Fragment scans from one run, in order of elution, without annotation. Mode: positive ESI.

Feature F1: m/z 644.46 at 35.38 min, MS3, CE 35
strong (>30%): 515.3768 626.5010
medium (5-30%): 339.0704 357.1240 627.4309
weak (<5%): 498.2761

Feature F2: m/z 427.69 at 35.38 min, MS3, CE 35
strong (>30%): 175.1272 418.9909
medium (5-30%): 211.0882 228.1652 288.3071 306.0867 339.2958 340.3649 357.2188 362.4124 370.6811 371.3503 384.3814 396.3152 401.4131 404.8863 409.5292 410.3500 412.8109
weak (<5%): 419.6827

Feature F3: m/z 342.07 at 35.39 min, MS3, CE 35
strong (>30%): 131.9761 324.1609
medium (5-30%): 210.9338 295.9725

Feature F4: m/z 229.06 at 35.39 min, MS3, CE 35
strong (>30%): 201.1392 210.9990
medium (5-30%): 183.1844

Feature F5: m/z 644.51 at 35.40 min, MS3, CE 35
strong (>30%): 515.4672 626.4203 627.5939
medium (5-30%): 339.0889 357.3680 609.3005 610.6743 628.6130
weak (<5%): 516.5098

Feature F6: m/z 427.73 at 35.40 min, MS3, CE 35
strong (>30%): 401.3749 410.4457 419.0099
medium (5-30%): 175.0461 288.2360 328.2714 338.7995 339.4532 340.1981 371.2838 405.1496 419.9556
weak (<5%): 182.9111 357.7313 384.6160

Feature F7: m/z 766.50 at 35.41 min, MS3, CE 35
strong (>30%): 748.4703
medium (5-30%): 324.2833 437.4205 522.2421 550.3264 568.5305 582.2271 633.3961 635.2786 661.3210 679.4520 721.5494 730.4824 738.3954
weak (<5%): 524.4706 619.4120 637.4243 653.3342

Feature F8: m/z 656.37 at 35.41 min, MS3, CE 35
strong (>30%): 524.3181
medium (5-30%): 393.1695 411.2762 472.3978 496.3789 506.3098 569.4566 638.3337 639.3121
weak (<5%): 340.0758

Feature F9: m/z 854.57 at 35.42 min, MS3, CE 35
strong (>30%): 836.6306 837.5092
medium (5-30%): 341.3794 384.4134 436.5752 497.2137 522.4333 539.3480 567.0726 594.0465 611.6127 635.3965 662.1745 690.4232 725.4089 739.5567 802.0051 809.5653 819.2264 819.8481 820.6885 826.1170 826.8358
weak (<5%): 278.1856 435.8615 498.6318 504.2011 531.1027 617.7526 626.4568 697.5402 723.4992 775.7062 808.4901

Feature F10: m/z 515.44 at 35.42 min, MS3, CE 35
strong (>30%): 498.3704
medium (5-30%): 175.0184 200.0675 228.1770 270.9741 480.3619
weak (<5%): 341.2554 481.0818

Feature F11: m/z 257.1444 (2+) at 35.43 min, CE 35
strong (>30%): 234.1691 251.2027 263.2027 400.2027
medium (5-30%): 120.0345 166.0193 248.1157 366.3019 382.2407

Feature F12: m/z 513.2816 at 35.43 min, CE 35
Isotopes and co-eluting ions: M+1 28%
strong (>30%): 251.0867 263.1632
medium (5-30%): 234.1572 495.2452
weak (<5%): 166.1169

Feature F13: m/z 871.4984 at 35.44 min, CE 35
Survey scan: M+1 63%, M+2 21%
strong (>30%): 515.4324 853.5280 854.5460
medium (5-30%): 341.2524 454.2457 471.2827 498.4613 504.3436 522.2399 539.3142 550.3412 567.3255 584.3774 635.5496 644.4418 652.4310 662.4911 663.3173 680.4903 697.2449 741.5281 836.5139 837.6091
weak (<5%): 425.3047 556.4349 566.3793 819.5237

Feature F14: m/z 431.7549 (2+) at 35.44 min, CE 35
strong (>30%): 375.4005 422.9600 615.3718 743.4783
medium (5-30%): 317.7410 366.3908 381.5314 401.0700 502.3631 524.2390 616.4243 635.4596 652.4205 653.3151 744.5219 749.4580 750.5386
weak (<5%): 211.1508 248.2375

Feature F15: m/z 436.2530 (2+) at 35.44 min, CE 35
strong (>30%): 419.1555 427.7092 644.4875
medium (5-30%): 175.1150 211.0349 228.0716 288.2095 357.2537 380.0327 401.3706 410.3040 419.9718 428.4584 515.4427 516.5019 567.2421 584.2780 645.5375 663.3244 680.3887 681.4565 697.3965 758.5125 759.5219 769.4988
weak (<5%): 454.1777 550.2429 741.6172

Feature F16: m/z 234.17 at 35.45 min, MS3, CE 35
strong (>30%): 114.9272 190.1973
medium (5-30%): 69.8533 119.9130 188.1615 189.3715 206.0641 217.1945

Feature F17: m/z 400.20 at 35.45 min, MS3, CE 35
strong (>30%): 382.2401
medium (5-30%): 235.1317 364.2171

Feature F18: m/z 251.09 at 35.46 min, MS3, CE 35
strong (>30%): 166.0558 223.1232 234.2081
medium (5-30%): 109.9059 137.8349 178.1121 205.8700
weak (<5%): 207.2263

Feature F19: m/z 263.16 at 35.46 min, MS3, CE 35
strong (>30%): 166.0206 217.2230
medium (5-30%): 245.1059
weak (<5%): 201.2329

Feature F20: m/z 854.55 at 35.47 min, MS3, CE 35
strong (>30%): 820.5411 837.5290
medium (5-30%): 384.5159 408.4561 409.1321 453.4199 459.3459 497.5567 515.4563 522.2419 550.4357 551.5742 594.7313 610.4511 611.5832 635.2931 644.7919 652.4100 663.3528 680.9300 705.8336 740.5084 741.7858 775.4915 819.5724 826.0463 836.5797
weak (<5%): 296.3469 357.3967 759.6570 812.4951

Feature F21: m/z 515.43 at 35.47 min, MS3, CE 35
strong (>30%): 498.4189
medium (5-30%): 228.1106 341.1617 481.4147 497.3177
weak (<5%): 175.2297 271.0708 368.4776

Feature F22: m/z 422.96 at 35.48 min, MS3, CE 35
strong (>30%): 366.4066
medium (5-30%): 308.9285 318.1613 344.3279 357.7890 400.8483 414.0235
weak (<5%): 211.1211 392.5490 414.7879

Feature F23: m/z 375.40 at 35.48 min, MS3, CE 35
strong (>30%): 366.4742
medium (5-30%): 226.1733 324.8284 335.5411 357.5329
weak (<5%): 128.9780 315.7034 353.5487

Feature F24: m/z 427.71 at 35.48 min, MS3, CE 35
strong (>30%): 401.4519 419.1344
medium (5-30%): 175.3440 228.1204 288.2815 339.3000 340.1525 370.9102 396.3913 398.3204 404.8349 405.4373 409.2663 410.3773
weak (<5%): 211.1732 289.2599

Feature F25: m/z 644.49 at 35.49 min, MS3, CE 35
strong (>30%): 515.4529 626.4478 627.4472
weak (<5%): 338.9393 384.3878 401.4175 498.4936 516.4551

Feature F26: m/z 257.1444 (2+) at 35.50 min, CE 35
strong (>30%): 234.1860 251.1562 263.2216 400.2603
medium (5-30%): 120.0689 166.0027 248.2266 366.1704 382.3403
weak (<5%): 86.0456

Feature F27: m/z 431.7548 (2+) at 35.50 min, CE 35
strong (>30%): 375.3011 422.9968
medium (5-30%): 317.7546 366.4305 375.9410 381.3940 414.1204 502.3142 524.3493 615.3494 616.4525 635.4856 652.3856 653.4901 743.5244 744.5745 749.4913 750.5945
weak (<5%): 318.3756

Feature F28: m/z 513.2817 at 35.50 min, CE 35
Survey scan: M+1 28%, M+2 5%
strong (>30%): 251.1437 263.1713
medium (5-30%): 234.1003
weak (<5%): 166.0874

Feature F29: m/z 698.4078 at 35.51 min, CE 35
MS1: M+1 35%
strong (>30%): 482.3087 528.2923
medium (5-30%): 312.2871 383.2188 454.4129 464.3278 680.3573
weak (<5%): 318.1967

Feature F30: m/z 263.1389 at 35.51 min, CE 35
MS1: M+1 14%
strong (>30%): 115.9284
medium (5-30%): 120.0326 246.1983

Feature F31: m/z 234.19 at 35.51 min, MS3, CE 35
strong (>30%): 115.0274 190.0058
medium (5-30%): 69.9542 110.0151 120.0840 188.2261 206.1025 217.1190
weak (<5%): 82.8058

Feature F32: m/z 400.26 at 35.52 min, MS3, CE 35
strong (>30%): 382.3245
medium (5-30%): 235.1638 364.2962

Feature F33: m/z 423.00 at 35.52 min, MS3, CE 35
strong (>30%): 366.3399 400.6761
medium (5-30%): 211.0340 309.4849 343.2993 344.3056 366.9679 372.3506 388.3465 393.0019 414.5285
weak (<5%): 401.4509

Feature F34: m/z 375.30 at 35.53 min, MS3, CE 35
strong (>30%): 366.5426
medium (5-30%): 129.0228 226.1455 324.8939 357.7498 367.3474

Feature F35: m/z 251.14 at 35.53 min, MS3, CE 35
strong (>30%): 165.9736 223.1233 234.1427
medium (5-30%): 109.9821 137.9595 178.0870 205.8940

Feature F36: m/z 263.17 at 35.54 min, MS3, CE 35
strong (>30%): 165.9884 217.1813
medium (5-30%): 119.9928 175.5723 245.0370

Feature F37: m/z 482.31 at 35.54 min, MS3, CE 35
strong (>30%): 383.2203 454.3188 464.2528
medium (5-30%): 211.0833 272.0520 294.1765 312.2202 340.3434 365.3346
weak (<5%): 435.7867

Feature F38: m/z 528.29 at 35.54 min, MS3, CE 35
strong (>30%): 312.2778 318.2856 510.4457
medium (5-30%): 210.9669 217.1195 268.1077 294.3009 300.1590 365.2428
weak (<5%): 215.1877

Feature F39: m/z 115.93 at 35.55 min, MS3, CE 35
strong (>30%): 69.9470

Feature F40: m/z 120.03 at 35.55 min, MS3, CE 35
strong (>30%): 78.8144

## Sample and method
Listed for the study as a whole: food metagenome, blank sample
Instrument: LTQ-FT (Thermo Fisher Scientific)
This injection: organism: food metagenome; food: Cheeses (processed)
Study: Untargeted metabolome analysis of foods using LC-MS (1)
